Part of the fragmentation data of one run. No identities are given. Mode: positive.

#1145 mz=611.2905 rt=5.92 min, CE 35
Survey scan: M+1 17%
MAJOR [above 30% of base peak]: 449.290, 398.265, 448.281, 397.289, 578.261
MODERATE [10-30%]: 450.269, 399.272, 437.204, 195.139, 366.283
MINOR [below 10%]: 369.228, 436.256, 579.367, 236.156, 593.276, 196.155, 365.273, 368.271, 237.166, 367.381, 438.316, 435.304, 592.284, 381.284, 174.217

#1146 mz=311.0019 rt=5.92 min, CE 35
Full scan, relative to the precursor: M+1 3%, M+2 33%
MAJOR [above 30% of base peak]: 282.992, 247.104, 281.991, 245.097, 269.053
MODERATE [10-30%]: 246.102, 267.963, 204.024, 205.036, 244.087
MINOR [below 10%]: 210.090, 248.110, 203.025, 202.019, 209.086, 177.168, 178.063, 212.149, 181.140, 240.029, 211.151, 226.038, 208.089, 175.143

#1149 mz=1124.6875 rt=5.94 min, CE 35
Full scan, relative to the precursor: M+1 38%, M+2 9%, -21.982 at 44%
MAJOR [above 30% of base peak]: 1066.624, 1065.622
MODERATE [10-30%]: 1106.611, 1105.648
MINOR [below 10%]: 994.579, 995.587, 1038.597, 1096.671, 1095.675, 1037.647, 863.493

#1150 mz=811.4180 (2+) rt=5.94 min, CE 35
MAJOR [above 30% of base peak]: 736.643, 680.089
MODERATE [10-30%]: 1164.564, 788.567, 722.736, 737.507, 1165.612
MINOR [below 10%]: 665.815, 681.057, 787.806, 793.217, 666.491, 1065.441, 1221.516, 802.068, 1222.572, 794.069, 727.740, 1066.522, 1166.645, 994.382, 723.443, 728.474, 308.205, 456.292

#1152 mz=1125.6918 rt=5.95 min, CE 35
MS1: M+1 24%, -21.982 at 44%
MAJOR [above 30% of base peak]: 1067.621, 1066.565
MODERATE [10-30%]: 1107.696, 1106.707
MINOR [below 10%]: 996.736, 995.644, 1097.719, 1039.714, 1096.638, 1038.715

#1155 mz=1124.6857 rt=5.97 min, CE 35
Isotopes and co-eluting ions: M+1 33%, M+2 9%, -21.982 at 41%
MAJOR [above 30% of base peak]: 1066.614, 1065.630
MODERATE [10-30%]: 1106.637, 1105.708
MINOR [below 10%]: 994.583, 995.707, 1096.719, 1038.749, 1095.600, 863.442, 1037.675

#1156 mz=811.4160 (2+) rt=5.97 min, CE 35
MAJOR [above 30% of base peak]: 736.621, 680.150
MODERATE [10-30%]: 737.447, 788.189, 1164.561
MINOR [below 10%]: 723.135, 681.006, 1165.588, 793.229, 722.357, 1065.558, 1221.639, 666.487, 665.807, 802.170, 1222.612, 1066.527, 794.008, 788.982, 1166.645, 727.747, 994.399, 801.454, 1223.507, 728.446, 308.263

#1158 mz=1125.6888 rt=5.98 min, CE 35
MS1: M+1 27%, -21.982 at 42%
MAJOR [above 30% of base peak]: 1067.653, 1066.729
MODERATE [10-30%]: 1107.679, 1106.631, 1066.054
MINOR [below 10%]: 996.597, 995.510, 1097.639, 1038.622, 1039.608, 1096.687, 864.442, 899.529

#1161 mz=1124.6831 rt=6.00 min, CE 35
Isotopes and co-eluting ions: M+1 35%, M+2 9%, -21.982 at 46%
MAJOR [above 30% of base peak]: 1066.604, 1065.643
MODERATE [10-30%]: 1106.658, 1105.671
MINOR [below 10%]: 995.558, 994.554, 1038.718, 1096.727, 1037.635, 1095.616, 864.512, 863.480, 1061.834

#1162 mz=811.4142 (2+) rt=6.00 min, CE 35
MAJOR [above 30% of base peak]: 736.744, 680.171, 737.478
MODERATE [10-30%]: 788.377, 1165.609, 681.031, 793.629, 666.193, 1222.517
MINOR [below 10%]: 1164.553, 722.957, 1066.562, 789.121, 1166.585, 1065.601, 671.716, 801.893, 667.137, 728.814, 308.229, 995.454, 1221.454, 994.429, 1223.562, 727.863, 722.251, 555.226, 713.987

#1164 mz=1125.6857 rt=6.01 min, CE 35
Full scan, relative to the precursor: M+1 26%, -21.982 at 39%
MAJOR [above 30% of base peak]: 1066.589, 1067.639
MODERATE [10-30%]: 1106.641, 1107.660
MINOR [below 10%]: 995.613, 996.654, 1096.685, 1097.696, 1038.629, 1039.684, 864.541

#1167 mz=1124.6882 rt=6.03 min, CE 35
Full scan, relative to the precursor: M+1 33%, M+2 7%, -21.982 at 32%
MAJOR [above 30% of base peak]: 1066.654, 1065.675
MODERATE [10-30%]: 1106.631, 1105.634
MINOR [below 10%]: 995.655, 994.559, 1038.704, 1096.658, 1095.652, 1037.678

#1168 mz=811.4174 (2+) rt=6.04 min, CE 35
MAJOR [above 30% of base peak]: 737.000, 680.185
MODERATE [10-30%]: 788.510, 666.322, 1165.542, 736.330, 722.991
MINOR [below 10%]: 681.023, 793.922, 1166.605, 1164.529, 1222.552, 1065.625, 1066.443, 738.005, 802.120, 727.785, 995.326, 794.560, 793.296, 789.405, 1067.583, 994.496, 440.233, 308.210, 1359.658, 671.027, 1221.547

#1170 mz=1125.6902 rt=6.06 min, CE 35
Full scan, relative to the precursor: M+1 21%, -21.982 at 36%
MAJOR [above 30% of base peak]: 1066.588, 1067.607
MODERATE [10-30%]: 1107.725, 1106.663
MINOR [below 10%]: 995.681, 996.589, 1097.709, 1039.629, 1096.640, 1038.484

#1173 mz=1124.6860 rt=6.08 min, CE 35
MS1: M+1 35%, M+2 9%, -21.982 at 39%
MAJOR [above 30% of base peak]: 1065.700, 1066.652
MODERATE [10-30%]: 1106.669, 1105.675
MINOR [below 10%]: 994.603, 995.694, 1038.615, 1095.646, 1096.720, 1037.646, 863.544, 898.583

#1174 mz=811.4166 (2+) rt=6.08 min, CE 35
MAJOR [above 30% of base peak]: 736.673, 680.537
MODERATE [10-30%]: 679.873, 737.548, 788.248, 1165.532, 1164.564, 793.506
MINOR [below 10%]: 666.680, 723.051, 1222.510, 1066.484, 789.077, 665.830, 1065.487, 1221.455, 1166.585, 801.646, 727.828, 994.467, 722.317, 728.641, 995.471, 308.258, 439.239

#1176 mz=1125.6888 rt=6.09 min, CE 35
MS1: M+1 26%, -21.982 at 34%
MAJOR [above 30% of base peak]: 1066.551, 1067.619
MODERATE [10-30%]: 1106.661, 1107.634
MINOR [below 10%]: 995.703, 996.728, 1038.602, 1096.626, 1039.684, 1097.649

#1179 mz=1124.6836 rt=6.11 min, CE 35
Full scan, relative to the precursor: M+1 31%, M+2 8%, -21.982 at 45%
MAJOR [above 30% of base peak]: 1065.669, 1066.637
MODERATE [10-30%]: 1106.635, 1105.661
MINOR [below 10%]: 994.554, 995.595, 1096.733, 1037.644, 1038.667, 863.469, 864.599, 1062.610, 1095.541

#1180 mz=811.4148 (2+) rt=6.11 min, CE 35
MAJOR [above 30% of base peak]: 737.040, 736.358, 680.085
MODERATE [10-30%]: 788.221, 1164.555, 722.642, 680.949, 666.178, 1165.600, 1065.502
MINOR [below 10%]: 1221.606, 727.796, 793.153, 801.784, 1222.589, 793.869, 994.404, 789.071, 1166.591, 1066.517, 308.310, 723.464, 421.301, 456.128, 728.582, 538.240, 439.237, 667.012

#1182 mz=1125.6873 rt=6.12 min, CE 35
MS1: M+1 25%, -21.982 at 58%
MAJOR [above 30% of base peak]: 1067.631, 1066.670
MODERATE [10-30%]: 1107.631, 1106.615, 1065.994
MINOR [below 10%]: 995.616, 996.586, 1097.665, 1039.708, 1038.604, 1096.627, 899.660, 864.516

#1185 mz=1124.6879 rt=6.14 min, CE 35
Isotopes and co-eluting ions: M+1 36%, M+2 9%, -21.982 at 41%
MAJOR [above 30% of base peak]: 1065.663, 1066.632
MODERATE [10-30%]: 1106.622, 1105.648
MINOR [below 10%]: 994.527, 995.668, 1038.659, 1095.609, 1096.645, 1037.605, 898.581

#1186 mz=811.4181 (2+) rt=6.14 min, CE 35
MAJOR [above 30% of base peak]: 736.607, 680.078
MODERATE [10-30%]: 788.164, 1164.554, 722.672, 737.481, 666.105, 1165.625
MINOR [below 10%]: 680.971, 1065.525, 1221.588, 793.683, 727.928, 801.759, 792.977, 1222.553, 1066.509, 994.526, 788.999, 1166.578, 723.508, 308.227

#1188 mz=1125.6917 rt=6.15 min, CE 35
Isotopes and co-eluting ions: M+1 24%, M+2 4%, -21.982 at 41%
MAJOR [above 30% of base peak]: 1067.602, 1066.607
MODERATE [10-30%]: 1107.670, 1106.654
MINOR [below 10%]: 995.689, 996.624, 1097.757, 1039.590, 1096.661, 1038.643, 864.565

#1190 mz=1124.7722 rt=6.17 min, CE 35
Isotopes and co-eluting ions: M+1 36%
MAJOR [above 30% of base peak]: 1066.653
MODERATE [10-30%]: 1106.558, 1065.947
MINOR [below 10%]: 995.571, 1067.756, 1038.613, 1096.718

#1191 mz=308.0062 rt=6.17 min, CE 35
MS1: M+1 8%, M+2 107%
MAJOR [above 30% of base peak]: 280.032, 244.106, 265.953, 202.048
MODERATE [10-30%]: 245.086
MINOR [below 10%]: 209.149, 175.077, 208.206, 223.123

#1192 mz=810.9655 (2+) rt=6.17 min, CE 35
MAJOR [above 30% of base peak]: 736.569, 680.059
MODERATE [10-30%]: 788.098, 1164.585, 722.608, 666.067
MINOR [below 10%]: 1165.612, 737.433, 1221.638, 1065.474, 680.933, 728.018, 792.784, 793.388, 994.476, 1222.579, 1066.440, 801.696, 794.031, 744.963, 773.104, 995.565, 788.919, 308.249, 993.119

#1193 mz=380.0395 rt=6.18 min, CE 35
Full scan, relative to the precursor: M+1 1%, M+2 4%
MAJOR [above 30% of base peak]: 311.960

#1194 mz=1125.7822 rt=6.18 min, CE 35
MAJOR [above 30% of base peak]: 1067.666
MODERATE [10-30%]: 1107.705, 1066.371
MINOR [below 10%]: 996.316, 1068.654, 1097.763, 969.008, 1039.746, 865.311

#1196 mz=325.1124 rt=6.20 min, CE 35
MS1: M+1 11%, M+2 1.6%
MAJOR [above 30% of base peak]: 288.925, 270.943
MODERATE [10-30%]: 288.204, 258.814, 163.162, 253.107
MINOR [below 10%]: 144.966, 307.023, 127.115, 223.082, 247.095, 217.032, 229.126

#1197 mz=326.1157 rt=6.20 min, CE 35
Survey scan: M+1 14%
MAJOR [above 30% of base peak]: 289.793
MODERATE [10-30%]: 272.018, 282.058, 269.208
MINOR [below 10%]: 259.180, 260.033, 162.964, 254.162, 307.934, 164.065, 144.973, 146.128, 128.159, 264.215, 268.312, 127.112, 248.195, 270.202

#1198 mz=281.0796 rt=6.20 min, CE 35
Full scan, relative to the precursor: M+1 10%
MAJOR [above 30% of base peak]: 217.102
MINOR [below 10%]: 152.097

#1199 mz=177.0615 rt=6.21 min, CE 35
MAJOR [above 30% of base peak]: 134.117
MODERATE [10-30%]: 61.191

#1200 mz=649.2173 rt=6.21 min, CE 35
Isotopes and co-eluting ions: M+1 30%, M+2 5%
MAJOR [above 30% of base peak]: 617.464, 325.057
MODERATE [10-30%]: 396.240

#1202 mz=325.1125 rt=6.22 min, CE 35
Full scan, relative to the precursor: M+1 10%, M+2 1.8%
MAJOR [above 30% of base peak]: 288.851, 271.053
MODERATE [10-30%]: 258.950, 162.973, 287.910, 253.057
MINOR [below 10%]: 144.970, 306.967, 127.098, 247.040, 223.026, 217.079, 258.065, 199.110

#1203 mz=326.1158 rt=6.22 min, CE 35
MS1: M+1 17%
MAJOR [above 30% of base peak]: 289.971, 272.043
MODERATE [10-30%]: 282.100, 289.079, 253.956, 260.133
MINOR [below 10%]: 308.076, 269.174, 264.215, 127.034, 162.960, 163.970, 146.078, 258.838, 145.149, 128.080, 247.991, 223.924

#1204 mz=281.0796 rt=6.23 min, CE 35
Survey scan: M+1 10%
MAJOR [above 30% of base peak]: 217.058
MINOR [below 10%]: 152.130

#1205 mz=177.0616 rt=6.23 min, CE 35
MAJOR [above 30% of base peak]: 134.022
MODERATE [10-30%]: 61.123

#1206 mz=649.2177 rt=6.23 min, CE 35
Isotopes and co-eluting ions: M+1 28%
MAJOR [above 30% of base peak]: 621.530, 243.043, 288.859, 325.321, 620.080

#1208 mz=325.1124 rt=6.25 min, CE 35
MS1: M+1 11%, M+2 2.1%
MAJOR [above 30% of base peak]: 288.910, 271.007
MODERATE [10-30%]: 288.190, 258.819, 163.019, 253.054
MINOR [below 10%]: 144.968, 307.037, 127.075, 247.171, 222.913, 216.995, 199.080, 229.138

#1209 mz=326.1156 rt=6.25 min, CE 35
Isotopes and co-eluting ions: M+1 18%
MAJOR [above 30% of base peak]: 289.872, 272.048
MODERATE [10-30%]: 282.113, 289.071, 269.205, 254.070, 259.968
MINOR [below 10%]: 164.060, 308.088, 163.043, 259.147, 248.091, 270.291, 145.168, 128.129, 264.272, 146.063, 217.960, 224.259

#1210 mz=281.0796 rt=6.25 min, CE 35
MAJOR [above 30% of base peak]: 217.046
MINOR [below 10%]: 152.124

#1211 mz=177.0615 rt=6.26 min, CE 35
MAJOR [above 30% of base peak]: 134.057
MODERATE [10-30%]: 61.185

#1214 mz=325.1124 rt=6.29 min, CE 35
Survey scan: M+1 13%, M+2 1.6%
MAJOR [above 30% of base peak]: 288.921, 271.058
MODERATE [10-30%]: 288.292, 258.932, 162.951
MINOR [below 10%]: 145.081, 253.116, 127.075, 307.131, 247.174, 268.219, 217.014, 223.217, 269.193, 257.993, 229.104

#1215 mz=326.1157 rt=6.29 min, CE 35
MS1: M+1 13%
MAJOR [above 30% of base peak]: 289.971, 271.908
MODERATE [10-30%]: 282.099, 269.252, 289.106, 259.903, 253.957
MINOR [below 10%]: 308.151, 144.952, 128.104, 162.900, 248.100, 164.066, 270.224, 127.169, 146.084, 259.292, 268.221, 216.837, 223.992, 264.191

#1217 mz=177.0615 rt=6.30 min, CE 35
MAJOR [above 30% of base peak]: 134.019
MODERATE [10-30%]: 61.110

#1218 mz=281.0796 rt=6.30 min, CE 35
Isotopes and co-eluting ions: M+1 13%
MAJOR [above 30% of base peak]: 217.083
MINOR [below 10%]: 152.134

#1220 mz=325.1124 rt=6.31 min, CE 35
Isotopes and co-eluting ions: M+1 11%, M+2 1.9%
MAJOR [above 30% of base peak]: 288.911, 270.943
MODERATE [10-30%]: 288.228, 258.854, 163.016, 253.005
MINOR [below 10%]: 145.000, 307.151, 223.042, 247.046, 268.185, 216.922, 269.294, 199.095

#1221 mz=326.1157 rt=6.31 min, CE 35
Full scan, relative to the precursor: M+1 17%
MAJOR [above 30% of base peak]: 269.173, 289.968
MODERATE [10-30%]: 282.100, 268.160, 272.077, 270.228, 289.283
MINOR [below 10%]: 308.008, 254.114, 127.076, 128.138, 258.850, 162.903, 146.188

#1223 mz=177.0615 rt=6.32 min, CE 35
MAJOR [above 30% of base peak]: 134.021
MODERATE [10-30%]: 61.105

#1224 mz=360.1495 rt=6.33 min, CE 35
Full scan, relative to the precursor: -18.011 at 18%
MAJOR [above 30% of base peak]: 324.811
MODERATE [10-30%]: 342.943
MINOR [below 10%]: 288.971, 180.028, 198.130, 342.021, 163.105, 144.952, 306.902

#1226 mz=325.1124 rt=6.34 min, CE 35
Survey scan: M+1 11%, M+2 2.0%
MAJOR [above 30% of base peak]: 288.885
MODERATE [10-30%]: 271.039, 258.759, 162.958
MINOR [below 10%]: 253.053, 145.056, 306.941, 127.155, 268.187, 246.975, 287.703, 269.208, 217.020, 223.152

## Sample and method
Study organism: Brassica oleracea var. capitata
Acquired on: LTQ-FT (Thermo Fisher Scientific)
Sample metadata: organism: Brassica oleracea var. capitata; cultivar: Kanroku; tissue: leaf
Dataset: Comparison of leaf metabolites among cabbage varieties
